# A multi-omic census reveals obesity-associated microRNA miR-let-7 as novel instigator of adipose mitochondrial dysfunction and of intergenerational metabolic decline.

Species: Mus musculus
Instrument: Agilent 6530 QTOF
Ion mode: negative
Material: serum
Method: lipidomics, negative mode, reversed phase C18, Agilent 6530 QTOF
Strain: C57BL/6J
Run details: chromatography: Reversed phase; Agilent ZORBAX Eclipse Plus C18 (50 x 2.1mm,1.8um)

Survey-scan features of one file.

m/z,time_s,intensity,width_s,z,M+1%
974.564,306,3.6e3,8,1,62
898.579,306,3.6e4,7,1,54
738.507,307,6.7e3,7,1,50
792.538,307,4.7e3,9,1,50
816.577,308,9.4e5,6,1,51
816.800,308,7.0e4,2,-,-
1574.135,308,1.4e4,5,1,92
742.538,308,1.4e4,7,1,45
846.585,308,1.1e4,6,1,54
802.559,308,8.1e3,6,1,48
776.534,308,4.7e3,6,1,40
870.553,308,1.0e4,6,1,56
786.509,308,6.0e3,6,1,51
775.550,309,3.8e3,6,-,-
876.597,310,4.8e3,7,-,-
234.977,310,3.9e3,13,-,-
901.587,310,3.5e3,11,1,40
864.576,311,2.8e5,6,1,52
1598.134,311,5.8e3,6,1,99
947.581,311,5.6e3,9,-,-
918.549,311,3.4e3,6,1,58
894.564,311,6.1e3,8,-,-
1622.135,311,6.0e3,7,1,114
870.575,312,7.7e3,4,-,-
826.560,312,3.9e3,7,1,52
840.577,312,4.5e5,6,1,50
946.578,312,9.7e3,9,-,-
766.539,312,8.6e3,6,1,50
1646.134,312,3.5e3,5,1,102
804.574,313,6.3e3,8,1,47
895.569,313,3.5e3,8,1,37
768.552,313,3.3e3,18,-,-
339.327,314,6.7e3,9,1,29
789.612,314,3.8e3,7,-,-
922.578,314,1.9e4,8,1,54
913.581,316,7.2e3,6,1,69
842.590,318,1.3e5,14,1,49
365.343,318,1.6e4,5,1,27
447.345,319,4.3e3,6,1,31
714.507,319,5.2e4,6,1,43
792.574,320,3.4e4,6,1,51
796.512,320,8.7e3,6,1,50
874.572,320,4.1e3,8,1,55
972.594,320,3.4e3,8,-,-
890.591,321,3.1e4,7,1,55
948.594,321,8.8e3,8,1,59
762.508,322,2.1e5,5,1,47
866.591,322,8.8e4,8,1,50
552.499,322,3.8e3,10,1,42
844.511,322,2.6e4,4,-,-
845.525,322,1.4e4,4,-,-
614.536,322,5.4e3,6,1,44
738.508,323,9.9e4,5,1,44
820.513,323,1.5e4,5,1,49
732.498,323,5.1e3,6,1,44
657.545,323,4.6e3,6,1,51
844.590,324,2.1e4,9,-,-
582.509,324,3.6e3,6,1,38
924.593,325,1.3e4,13,1,54
655.423,325,4.5e3,6,1,49
1006.596,326,3.6e3,12,1,66
387.026,326,7.1e3,12,1,14
156.999,327,5.6e3,43,-,-
565.446,327,4.0e3,17,1,39
463.012,327,3.8e3,13,1,19
830.591,327,1.5e4,7,1,52
637.468,327,6.9e3,5,1,40
740.522,330,4.2e4,6,1,43
848.592,331,6.9e3,7,1,55
794.552,331,4.0e3,11,-,-
900.594,331,3.2e4,11,1,54
744.554,331,9.4e3,8,1,43
878.600,331,4.9e3,12,1,52
818.592,332,5.1e5,8,1,48
788.523,332,6.3e4,5,1,49
1578.166,332,7.6e3,6,1,97
870.531,332,6.9e3,7,1,45
804.578,332,4.3e3,8,1,57
764.523,332,1.2e5,6,1,49
854.590,332,6.4e3,11,1,49
824.579,332,4.6e3,7,1,50
976.581,332,3.8e3,12,1,57
846.527,333,1.4e4,6,1,54
872.563,333,6.4e3,7,1,46
850.597,335,3.8e3,9,1,50
982.596,336,7.1e3,14,1,54
826.595,337,1.1e4,6,1,51
353.343,337,5.0e3,10,1,27
305.024,339,2.3e4,12,1,11
387.026,339,9.4e3,10,1,14
463.012,339,5.1e3,12,1,17
698.513,341,9.6e3,6,1,46
1482.902,341,3.6e3,6,1,91
746.513,342,1.2e5,7,1,49
828.517,342,2.1e4,7,1,53
716.523,342,1.2e4,8,1,46
804.516,344,1.1e4,6,1,54
722.513,344,6.3e4,7,1,45
852.611,344,9.1e3,6,1,52
700.527,345,4.4e3,7,1,48
